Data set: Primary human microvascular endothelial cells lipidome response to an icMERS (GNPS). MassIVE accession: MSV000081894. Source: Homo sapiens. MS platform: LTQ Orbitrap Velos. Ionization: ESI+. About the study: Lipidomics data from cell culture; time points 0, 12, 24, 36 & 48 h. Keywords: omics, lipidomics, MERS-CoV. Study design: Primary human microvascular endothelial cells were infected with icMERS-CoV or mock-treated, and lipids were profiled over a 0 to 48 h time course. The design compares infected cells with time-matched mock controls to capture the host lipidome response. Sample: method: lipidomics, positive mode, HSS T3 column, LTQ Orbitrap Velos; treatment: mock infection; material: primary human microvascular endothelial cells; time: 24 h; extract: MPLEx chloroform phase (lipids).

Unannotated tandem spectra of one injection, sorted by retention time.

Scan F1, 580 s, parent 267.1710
99.0076 | 0.07; 155.0581 | 0.18; 209.2554 | 0.04; 211.0946 | 1.00; 225.2212 | 0.02; 231.2349 | 0.05; 249.2344 | 0.12

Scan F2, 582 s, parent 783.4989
308.2232 | 0.05; 374.1941 | 0.14; 390.1581 | 0.02; 392.2437 | 1.00; 397.3056 | 0.05; 679.4114 | 0.02; 725.4989 | 0.03; 765.4976 | 0.11; 766.5025 | 0.08; 775.2332 | 0.04

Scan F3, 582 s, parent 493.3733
102.1273 | 1.00

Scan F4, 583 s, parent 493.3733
102.1158 | 0.74; 374.2576 | 0.03; 375.1510 | 0.04; 379.4458 | 0.02; 380.3527 | 0.03; 381.2626 | 0.05; 392.2344 | 1.00; 405.3367 | 0.03; 415.3062 | 0.02; 417.3203 | 0.03; 419.2907 | 0.03; 433.3048 | 0.07; 435.3011 | 0.09; 448.2807 | 0.07; 457.3197 | 0.03; 474.4502 | 0.03; 475.3341 | 0.34; 476.3256 | 0.19; 484.8158 | 0.07

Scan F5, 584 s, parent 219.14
95.1144 | 0.04; 97.1148 | 0.06; 107.1231 | 0.06; 119.1320 | 0.03; 121.1266 | 0.08; 123.1494 | 0.07; 131.1163 | 0.06; 133.0491 | 0.02; 135.0856 | 0.30; 145.0823 | 0.25; 147.1900 | 0.03; 149.1084 | 0.51; 159.1614 | 0.04; 161.2001 | 0.14; 163.1967 | 0.38; 173.1456 | 0.13; 175.1864 | 0.13; 191.1984 | 0.20; 201.1588 | 1.00

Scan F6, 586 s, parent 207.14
57.0677 | 0.98; 85.0835 | 0.15; 95.0581 | 0.21; 101.0862 | 0.10; 109.0883 | 0.38; 111.1150 | 0.08; 119.1420 | 0.10; 123.1258 | 0.85; 124.1361 | 0.20; 133.0592 | 0.14; 135.1593 | 0.19; 137.1029 | 0.56; 147.1721 | 0.12; 149.1682 | 0.40; 151.1018 | 0.78; 161.2054 | 0.18; 163.1375 | 0.24; 165.0705 | 0.32; 179.1479 | 0.20; 189.1436 | 1.00

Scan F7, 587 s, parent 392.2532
207.1125 | 0.06; 224.1390 | 0.03; 308.1961 | 1.00; 374.2430 | 0.42; 392.2535 | 0.20

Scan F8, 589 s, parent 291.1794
123.1182 | 0.05; 133.1126 | 0.03; 135.0620 | 0.03; 149.0718 | 0.10; 151.0899 | 0.23; 163.1803 | 0.03; 165.2122 | 0.05; 169.1851 | 0.23; 177.1728 | 0.03; 179.0528 | 0.22; 203.2290 | 0.03; 207.1504 | 0.08; 221.1775 | 0.19; 229.2386 | 0.05; 231.2744 | 0.04; 233.2114 | 0.06; 235.0658 | 1.00; 245.2214 | 0.06; 249.2772 | 0.04; 255.3196 | 0.03; 273.1614 | 0.97; 274.2338 | 0.03

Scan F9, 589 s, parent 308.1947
102.0909 | 0.09; 123.0549 | 0.04; 207.1125 | 1.00; 224.1389 | 0.71; 225.1228 | 0.03; 234.1232 | 0.03; 290.1856 | 0.08; 291.1698 | 0.03; 308.1962 | 0.82

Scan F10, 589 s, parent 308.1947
207.1267 | 1.00; 224.1511 | 0.45; 225.1713 | 0.10; 290.2311 | 0.14; 291.1734 | 0.19

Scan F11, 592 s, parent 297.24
99.1196 | 0.14; 123.1161 | 0.03; 140.1630 | 0.12; 151.1479 | 0.02; 155.1574 | 0.09; 165.1960 | 0.05; 175.0841 | 0.03; 195.1562 | 0.02; 224.1890 | 0.02; 233.2291 | 0.09; 243.2408 | 0.03; 251.2688 | 0.14; 261.2664 | 0.10; 279.2636 | 1.00; 280.2348 | 0.04

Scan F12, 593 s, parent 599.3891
159.0375 | 0.03; 166.1499 | 0.05; 184.1431 | 0.17; 202.0926 | 0.04; 216.1140 | 0.29; 298.1721 | 1.00; 302.1886 | 0.13; 385.2561 | 0.76; 386.3562 | 0.02; 411.0423 | 0.03; 416.2222 | 0.29; 467.3328 | 0.31; 468.3930 | 0.02; 499.2956 | 0.15; 525.3461 | 0.02; 538.4076 | 0.02; 541.4012 | 0.04; 543.3281 | 0.02; 564.4689 | 0.02; 569.6731 | 0.02; 581.3149 | 0.07; 582.3613 | 0.06

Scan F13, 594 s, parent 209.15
85.0912 | 0.03; 111.0956 | 0.05; 113.1232 | 0.04; 121.1099 | 0.22; 123.1145 | 0.15; 125.1500 | 0.09; 137.1591 | 0.03; 139.1070 | 0.10; 149.1031 | 0.35; 151.1398 | 0.12; 153.1322 | 0.18; 163.1395 | 0.12; 165.1631 | 0.07; 167.0626 | 0.23; 173.2127 | 0.04; 191.1733 | 1.00

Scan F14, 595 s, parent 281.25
109.1202 | 0.04; 123.1121 | 0.14; 137.1079 | 0.04; 139.1338 | 0.04; 145.0748 | 0.04; 149.0927 | 0.05; 151.1279 | 0.06; 155.1923 | 0.06; 165.1617 | 0.05; 195.2377 | 0.04; 197.1093 | 0.04; 205.1649 | 0.09; 206.0797 | 0.04; 207.1245 | 0.12; 221.2763 | 0.06; 223.2008 | 0.13; 225.1287 | 0.10; 235.1765 | 0.11; 239.1481 | 0.05; 245.2277 | 0.31; 263.1908 | 1.00; 264.1830 | 0.06

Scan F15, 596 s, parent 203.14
81.1172 | 0.24; 133.1020 | 0.15; 143.1275 | 0.07; 145.1661 | 0.02; 147.1903 | 0.19; 159.1871 | 0.03; 161.1158 | 1.00; 162.0191 | 0.03; 185.1555 | 0.13

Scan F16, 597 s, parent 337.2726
109.1219 | 0.04; 123.1609 | 0.03; 149.1729 | 0.03; 177.1892 | 0.03; 191.1970 | 0.05; 205.1913 | 0.03; 209.2267 | 0.13; 221.2529 | 0.02; 225.2072 | 0.04; 235.1991 | 0.02; 249.2310 | 0.02; 277.3091 | 0.03; 279.2523 | 0.07; 281.1245 | 0.07; 291.2433 | 0.06; 295.3151 | 0.03; 301.3307 | 0.11; 309.3149 | 0.03; 319.2719 | 1.00; 320.3369 | 0.03

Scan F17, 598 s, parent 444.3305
121.0643 | 0.33; 133.0855 | 0.52; 147.0800 | 0.06; 165.0906 | 0.48; 177.1116 | 0.10; 209.1166 | 0.24; 227.1268 | 0.07; 233.1892 | 0.17; 271.1532 | 0.07; 277.2154 | 0.32; 315.1792 | 1.00; 321.2408 | 0.03; 427.3039 | 0.10

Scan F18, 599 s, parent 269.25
95.1293 | 0.05; 109.0689 | 0.34; 111.1294 | 0.04; 123.1071 | 0.30; 127.0886 | 0.36; 137.1017 | 0.22; 149.1484 | 0.08; 151.1535 | 0.06; 163.1220 | 0.11; 165.1487 | 0.05; 177.1757 | 0.11; 191.1511 | 0.13; 193.1603 | 0.06; 195.1771 | 0.05; 207.1333 | 0.06; 209.1655 | 0.05; 211.1495 | 0.04; 213.0749 | 0.08; 223.2055 | 0.12; 225.1647 | 0.07; 233.1767 | 1.00; 251.1937 | 0.95

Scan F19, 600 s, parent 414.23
123.0833 | 0.06; 183.1535 | 0.07; 255.1295 | 0.05; 282.2752 | 0.07; 283.2503 | 0.05; 298.2378 | 0.05; 340.2182 | 0.07; 351.1427 | 0.24; 353.2895 | 0.08; 354.2968 | 0.09; 355.3967 | 0.05; 356.2596 | 0.16; 357.2869 | 0.09; 358.2193 | 0.11; 368.2582 | 0.11; 369.1804 | 0.48; 378.1515 | 0.06; 379.2693 | 0.18; 382.2900 | 0.05; 395.4235 | 0.10; 396.2650 | 0.89; 397.2080 | 1.00

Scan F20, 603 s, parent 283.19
95.0851 | 0.14; 109.1008 | 0.22; 123.1166 | 0.18; 135.0802 | 0.13; 139.0752 | 0.11; 149.0959 | 0.10; 151.1478 | 0.14; 153.0909 | 0.12; 157.0495 | 0.11; 163.1479 | 0.29; 165.1635 | 0.44; 181.0856 | 0.15; 191.1427 | 0.13; 195.1013 | 0.19; 195.1376 | 0.31; 205.1584 | 0.26; 209.1533 | 0.55; 233.1533 | 0.30; 251.1640 | 0.23; 265.1787 | 0.18; 265.2159 | 0.25; 283.1879 | 1.00

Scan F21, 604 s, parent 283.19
123.1068 | 0.05; 135.0782 | 0.04; 137.1487 | 0.04; 149.0850 | 0.03; 151.1677 | 0.04; 155.0540 | 0.03; 157.1262 | 0.10; 163.1476 | 0.04; 181.1418 | 0.06; 191.1655 | 0.07; 195.1217 | 0.15; 199.1044 | 0.03; 205.1588 | 0.12; 209.1498 | 0.10; 219.1915 | 0.03; 223.1508 | 0.13; 227.0537 | 0.07; 233.1583 | 0.31; 237.1630 | 0.22; 247.2135 | 0.26; 251.1342 | 0.20; 265.2213 | 1.00

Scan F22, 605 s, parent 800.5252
90.0707 | 0.09; 133.0857 | 0.34; 150.9361 | 0.11; 193.8595 | 0.11; 227.2004 | 1.00; 228.2092 | 0.12; 243.1571 | 0.10; 255.2321 | 0.44; 256.2346 | 0.21; 256.8893 | 0.12; 434.1070 | 0.13; 559.8639 | 0.13; 591.6470 | 0.10; 635.2017 | 0.13; 709.9521 | 0.11

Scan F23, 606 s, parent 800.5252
227.2149 | 0.23; 255.2594 | 0.13; 256.2719 | 0.06; 388.2570 | 0.06; 409.2495 | 0.07; 587.5450 | 0.06; 615.4922 | 0.11; 688.7210 | 0.05; 694.3770 | 0.05; 695.5677 | 0.10; 738.5378 | 0.07; 747.6467 | 0.09; 752.2969 | 0.07; 755.4398 | 0.07; 764.7738 | 0.06; 765.6097 | 0.34; 770.2872 | 0.21; 777.7262 | 0.07; 782.7518 | 0.41; 783.5476 | 1.00; 791.7347 | 0.59; 792.5739 | 0.08

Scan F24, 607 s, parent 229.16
97.0015 | 0.04; 107.0630 | 0.12; 112.1534 | 0.05; 116.1478 | 0.25; 121.0657 | 0.03; 127.1530 | 0.03; 153.0644 | 0.07; 155.1787 | 0.22; 156.0803 | 0.03; 159.0948 | 0.30; 167.1731 | 0.08; 169.1860 | 0.08; 173.1427 | 0.68; 175.1453 | 0.03; 179.1633 | 0.05; 187.1110 | 0.93; 193.2205 | 0.14; 195.2443 | 0.07; 201.1434 | 0.57; 211.1384 | 1.00; 212.1923 | 0.16; 224.1622 | 0.03

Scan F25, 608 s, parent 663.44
551.4474 | 0.04; 603.4633 | 0.66; 607.4534 | 0.28; 646.4285 | 1.00

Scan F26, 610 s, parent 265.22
95.0851 | 0.66; 107.0852 | 0.45; 109.1008 | 0.79; 111.1166 | 0.42; 121.1006 | 0.64; 123.0801 | 0.52; 123.1166 | 0.71; 135.0802 | 0.74; 135.1164 | 0.56; 137.0957 | 0.74; 149.0594 | 0.93; 149.1322 | 0.68; 153.0908 | 0.68; 163.1114 | 0.49; 163.1477 | 0.44; 181.1217 | 0.57; 189.1634 | 0.62; 191.1426 | 0.45; 205.1584 | 0.51; 207.1740 | 0.82; 247.1701 | 0.56; 247.2049 | 1.00

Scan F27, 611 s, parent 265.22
109.1186 | 0.07; 123.1089 | 0.09; 137.1668 | 0.10; 151.1390 | 0.08; 153.0700 | 0.06; 163.1212 | 0.07; 167.1987 | 0.07; 179.1523 | 0.07; 181.1517 | 0.13; 189.2065 | 0.08; 191.1909 | 0.09; 195.1378 | 0.09; 205.1811 | 0.10; 206.2326 | 0.05; 207.1876 | 0.14; 209.1634 | 0.13; 219.1707 | 0.14; 223.1624 | 0.06; 229.2105 | 0.19; 233.2637 | 0.12; 237.1879 | 0.06; 247.1880 | 1.00

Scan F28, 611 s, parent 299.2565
94.1185 | 0.04; 103.9469 | 0.04; 123.1173 | 0.06; 135.0794 | 0.05; 136.0837 | 0.06; 140.1059 | 0.08; 151.0864 | 0.04; 177.0902 | 0.05; 178.0945 | 0.07; 190.0863 | 0.07; 202.1082 | 0.05; 216.1102 | 0.06; 216.1254 | 0.08; 216.1456 | 0.08; 217.0961 | 0.10; 239.9958 | 0.07; 244.1072 | 1.00; 250.1538 | 0.20; 251.1643 | 0.06; 273.1583 | 0.08; 282.2784 | 0.13; 291.1705 | 0.09

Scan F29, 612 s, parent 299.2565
129.0547 | 0.03; 140.0749 | 0.02; 177.1584 | 0.04; 216.2098 | 0.04; 227.2117 | 0.02; 230.0872 | 0.03; 234.2344 | 0.02; 240.2041 | 0.05; 244.1403 | 0.20; 254.2966 | 0.04; 255.1451 | 0.03; 264.1931 | 0.03; 265.2613 | 0.04; 272.2510 | 0.06; 282.2705 | 0.39; 283.1870 | 1.00

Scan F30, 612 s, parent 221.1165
119.0493 | 0.01; 125.0594 | 0.01; 133.0642 | 0.01; 133.1009 | 0.01; 135.0799 | 0.01; 137.0594 | 0.07; 147.0801 | 0.02; 149.0954 | 0.01; 151.0750 | 0.03; 151.1115 | 0.02; 161.0957 | 0.01; 165.0543 | 0.20; 165.0909 | 0.02; 175.1114 | 0.03; 179.1064 | 0.07; 193.1219 | 0.14; 203.1059 | 0.01; 203.1428 | 0.02; 221.1169 | 1.00

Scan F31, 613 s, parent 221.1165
137.1774 | 0.03; 149.1617 | 0.02; 151.0160 | 0.02; 161.1399 | 0.02; 163.1468 | 0.05; 165.0724 | 1.00; 175.1933 | 0.05; 177.1374 | 0.02; 179.1406 | 0.06; 203.1102 | 0.29

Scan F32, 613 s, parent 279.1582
149.0356 | 0.23; 205.0675 | 1.00; 223.1977 | 0.03; 243.2342 | 0.03; 261.2324 | 0.18

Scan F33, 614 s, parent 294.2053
221.0713 | 0.86; 276.3052 | 0.19; 277.1292 | 1.00

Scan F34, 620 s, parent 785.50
227.1820 | 0.23; 309.1599 | 0.03; 376.2476 | 0.03; 392.2188 | 0.20; 393.2625 | 0.41; 394.2656 | 0.29; 647.5280 | 0.03; 655.3046 | 0.03; 657.9379 | 0.04; 680.0988 | 0.03; 724.1302 | 0.04; 725.4495 | 0.32; 727.1757 | 0.03; 733.1157 | 0.03; 746.3876 | 0.04; 749.4127 | 0.03; 755.3122 | 0.71; 756.0491 | 0.06; 767.4655 | 0.12; 768.5702 | 1.00; 769.3976 | 0.09; 777.1180 | 0.62

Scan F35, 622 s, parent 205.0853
95.1273 | 0.07; 97.1324 | 0.02; 107.0613 | 0.08; 121.0921 | 0.17; 135.0390 | 0.58; 149.0514 | 1.00; 161.1315 | 0.09; 163.1301 | 0.33; 175.1862 | 0.02; 177.1205 | 0.20; 187.1239 | 0.32

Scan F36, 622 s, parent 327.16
149.0595 | 0.04; 177.0543 | 0.02; 205.0855 | 0.77; 281.1167 | 0.02; 309.1479 | 1.00; 327.1587 | 0.07

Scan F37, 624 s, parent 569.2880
135.0355 | 0.27; 159.1021 | 0.03; 173.0942 | 0.04; 265.1270 | 0.16; 283.0578 | 0.06; 285.1317 | 0.45; 325.1504 | 0.50; 327.2127 | 0.20; 457.1542 | 0.07; 475.2924 | 0.03; 485.2125 | 0.02; 486.3936 | 0.06; 497.1743 | 0.09; 497.9656 | 0.02; 509.3609 | 0.03; 511.4305 | 0.02; 551.4453 | 0.08; 552.4350 | 0.05; 560.4410 | 1.00; 561.4632 | 0.04

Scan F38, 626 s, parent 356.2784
227.1597 | 1.00; 233.1940 | 0.03; 234.2062 | 0.06; 300.1647 | 0.04; 310.3143 | 0.03; 311.3637 | 0.03; 320.2734 | 0.06; 338.3585 | 0.22; 339.2670 | 0.70

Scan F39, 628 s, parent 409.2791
123.1303 | 0.03; 149.1950 | 0.03; 279.2848 | 0.02; 287.1785 | 0.05; 293.1537 | 0.02; 307.2985 | 0.03; 309.2589 | 0.03; 310.2731 | 0.04; 311.2934 | 0.08; 321.2668 | 0.06; 335.3313 | 0.04; 336.3510 | 0.05; 345.2735 | 0.03; 349.2126 | 0.07; 351.3061 | 0.04; 353.2057 | 0.05; 363.3981 | 0.11; 367.3429 | 0.02; 373.2928 | 0.09; 377.3180 | 0.03; 391.2764 | 1.00; 392.2953 | 0.17

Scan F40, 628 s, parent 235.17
97.1334 | 0.31; 109.0806 | 0.04; 113.1262 | 0.11; 123.1394 | 0.09; 133.0760 | 0.03; 135.1668 | 0.24; 137.1212 | 0.19; 139.1210 | 0.04; 147.0698 | 0.04; 149.1739 | 0.09; 151.0984 | 0.39; 161.1414 | 0.14; 163.1674 | 0.04; 165.1175 | 0.76; 167.0991 | 0.07; 175.1549 | 0.19; 179.0928 | 0.59; 189.1670 | 0.10; 191.1942 | 0.03; 193.1096 | 0.20; 207.1682 | 0.19; 217.1534 | 1.00

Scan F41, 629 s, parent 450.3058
348.3679 | 0.03; 362.2353 | 0.03; 363.3807 | 0.03; 387.3461 | 0.02; 391.1688 | 0.07; 392.2898 | 1.00; 393.2705 | 0.03; 394.2056 | 0.03; 405.2756 | 0.05; 406.3774 | 0.02; 414.1698 | 0.03; 415.2492 | 0.03; 418.2357 | 0.03; 431.4876 | 0.05; 432.3504 | 0.26; 433.3264 | 0.11; 441.7545 | 0.02

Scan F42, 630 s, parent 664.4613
536.3214 | 0.03; 563.3672 | 0.11; 647.6023 | 0.11; 648.4562 | 1.00

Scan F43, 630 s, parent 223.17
137.0593 | 0.01; 139.0752 | 0.03; 152.0836 | 0.01; 153.0909 | 0.03; 165.0542 | 0.01; 166.0576 | 0.01; 167.0600 | 0.01; 167.1065 | 0.02; 194.1258 | 0.02; 195.1281 | 0.01; 223.1689 | 1.00

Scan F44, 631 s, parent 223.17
101.0975 | 0.03; 111.0861 | 0.03; 113.0980 | 0.02; 121.1067 | 0.05; 123.1201 | 0.10; 125.1225 | 0.06; 127.1539 | 0.04; 135.1526 | 0.03; 137.0752 | 0.06; 139.0692 | 0.17; 149.1384 | 0.13; 151.1576 | 0.04; 153.1119 | 0.17; 163.1126 | 0.08; 165.1659 | 0.19; 166.1524 | 0.08; 167.0943 | 0.26; 177.1250 | 0.09; 187.2427 | 0.08; 194.1976 | 0.06; 195.1363 | 0.11; 205.1705 | 1.00

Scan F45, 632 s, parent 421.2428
235.1184 | 0.03; 236.1264 | 0.02; 253.1291 | 0.02; 281.2438 | 0.03; 291.1936 | 0.31; 337.1867 | 0.02; 375.2508 | 0.13; 376.2588 | 1.00

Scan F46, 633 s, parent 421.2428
319.2064 | 1.00; 320.2420 | 0.02; 337.1965 | 0.18; 375.3089 | 0.08; 376.3117 | 0.29; 403.3613 | 0.04

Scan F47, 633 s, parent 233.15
111.1317 | 0.07; 121.0837 | 0.06; 135.0724 | 0.42; 137.1715 | 0.09; 149.1606 | 0.44; 151.1159 | 0.06; 161.1590 | 0.03; 163.1396 | 0.59; 173.1781 | 0.05; 175.1690 | 0.11; 177.1545 | 0.46; 187.0717 | 0.09; 189.0996 | 0.07; 191.1161 | 0.22; 205.1403 | 0.24; 215.1250 | 1.00

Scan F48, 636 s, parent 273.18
109.1278 | 0.02; 135.1560 | 0.05; 137.1689 | 0.02; 149.1457 | 0.14; 151.1765 | 0.07; 163.1068 | 0.03; 165.2137 | 0.02; 175.0955 | 0.03; 177.1335 | 0.06; 187.1530 | 0.03; 189.1930 | 0.11; 199.2457 | 0.02; 201.1824 | 0.02; 203.1080 | 0.10; 213.1649 | 0.04; 215.1286 | 0.14; 217.1375 | 0.30; 229.2163 | 0.05; 231.2253 | 0.08; 245.2158 | 0.10; 255.1930 | 1.00; 256.2929 | 0.06

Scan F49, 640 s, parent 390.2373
223.1285 | 0.04; 306.2293 | 1.00; 307.1588 | 0.16; 362.2458 | 0.05; 372.2812 | 0.05

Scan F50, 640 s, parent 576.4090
90.0622 | 0.06; 121.0643 | 0.20; 122.0679 | 0.07; 131.0700 | 0.05; 133.0856 | 1.00; 134.0889 | 0.19; 147.0801 | 0.10; 165.0906 | 0.30; 166.0937 | 0.11; 177.1115 | 0.24; 178.1155 | 0.07; 191.1059 | 0.04; 209.1163 | 0.14; 233.1894 | 0.23; 234.1927 | 0.24; 277.2159 | 0.47; 278.2185 | 0.58; 321.2411 | 0.05; 322.2472 | 0.05; 447.2658 | 0.04; 448.2563 | 0.09; 560.3867 | 0.07

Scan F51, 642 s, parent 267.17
99.0357 | 0.08; 155.0478 | 0.21; 209.2653 | 0.03; 211.1145 | 1.00; 231.2332 | 0.05; 249.2502 | 0.11

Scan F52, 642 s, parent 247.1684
107.0851 | 0.02; 121.0645 | 0.03; 125.0958 | 0.06; 135.0803 | 0.09; 147.0802 | 0.02; 149.0595 | 0.19; 149.0958 | 0.08; 159.0801 | 0.04; 161.0959 | 0.02; 163.0751 | 0.08; 163.1116 | 0.10; 173.0958 | 0.08; 175.1116 | 0.05; 177.0908 | 0.52; 187.1116 | 0.04; 191.1064 | 0.26; 200.1196 | 0.03; 201.1271 | 0.11; 203.1429 | 0.07; 219.1378 | 0.03; 229.1584 | 0.19; 247.1689 | 1.00

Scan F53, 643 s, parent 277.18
123.0979 | 0.04; 135.0847 | 0.04; 137.1396 | 0.05; 147.0970 | 0.05; 149.0946 | 0.18; 155.1158 | 0.41; 161.1407 | 0.04; 165.1034 | 0.23; 179.2029 | 0.06; 189.2175 | 0.04; 193.1846 | 0.09; 203.1394 | 0.10; 207.2006 | 0.04; 217.2204 | 0.07; 219.1920 | 0.12; 221.1407 | 1.00; 231.2442 | 0.09; 233.2112 | 0.15; 235.2533 | 0.07; 241.2369 | 0.04; 249.2500 | 0.07; 259.2219 | 0.69

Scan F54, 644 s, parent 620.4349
121.0645 | 0.22; 131.0701 | 0.07; 133.0857 | 1.00; 147.0802 | 0.16; 149.0958 | 0.05; 165.0908 | 0.34; 167.1064 | 0.04; 175.0964 | 0.04; 177.1118 | 0.29; 191.1063 | 0.06; 209.1168 | 0.15; 211.1323 | 0.04; 221.1378 | 0.06; 233.1896 | 0.51; 235.1319 | 0.03; 259.2052 | 0.07; 275.2365 | 0.03; 277.2157 | 0.94; 303.2317 | 0.03; 321.2421 | 0.10; 491.2838 | 0.07; 603.4098 | 0.05

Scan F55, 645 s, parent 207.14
84.9602 | 0.08; 95.1161 | 0.10; 107.0421 | 0.03; 109.1225 | 0.27; 111.1247 | 0.03; 119.0538 | 0.12; 121.1473 | 0.14; 123.0740 | 0.60; 133.1189 | 0.06; 135.1476 | 0.15; 149.0883 | 0.34; 150.1195 | 0.03; 151.1423 | 0.58; 161.1660 | 0.10; 163.0580 | 0.19; 164.1642 | 0.02; 165.1266 | 0.17; 165.9697 | 0.02; 179.2139 | 0.24; 189.1501 | 1.00; 190.1394 | 0.04

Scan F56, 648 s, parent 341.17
149.0744 | 0.19; 183.1738 | 0.06; 219.0916 | 1.00; 268.1818 | 0.06; 271.2947 | 0.03; 281.2562 | 0.08; 285.1875 | 0.13; 295.2278 | 0.02; 299.2408 | 0.07; 305.3306 | 0.03; 313.3557 | 0.02; 323.3060 | 0.20

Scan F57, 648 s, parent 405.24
135.0664 | 0.05; 155.1177 | 0.03; 169.1334 | 0.13; 170.1412 | 0.45; 219.1240 | 0.04; 220.1078 | 0.03; 247.1185 | 0.02; 274.1672 | 0.03; 291.1938 | 0.41; 303.1810 | 1.00; 321.1916 | 0.12; 375.2509 | 0.69

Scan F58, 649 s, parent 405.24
169.1584 | 0.03; 170.1644 | 0.10; 303.1938 | 1.00; 349.1817 | 0.02; 375.2209 | 0.80; 387.2697 | 0.05

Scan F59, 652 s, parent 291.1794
89.1097 | 0.02; 109.1396 | 0.04; 117.0789 | 0.02; 135.1136 | 0.02; 149.0912 | 0.08; 151.0421 | 0.22; 165.1744 | 0.03; 169.1087 | 0.23; 173.1164 | 0.02; 179.0560 | 0.27; 189.1895 | 0.02; 191.1522 | 0.04; 193.2181 | 0.04; 207.1820 | 0.03; 217.2052 | 0.03; 221.1659 | 0.15; 235.1025 | 1.00; 245.2545 | 0.06; 249.1281 | 0.04; 263.2405 | 0.03; 273.2002 | 0.76; 274.2737 | 0.02

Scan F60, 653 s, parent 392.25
207.1127 | 0.09; 224.1392 | 0.04; 290.1844 | 0.02; 306.1811 | 0.07; 307.1841 | 0.21; 308.1963 | 1.00; 374.2431 | 0.39; 392.2527 | 0.14
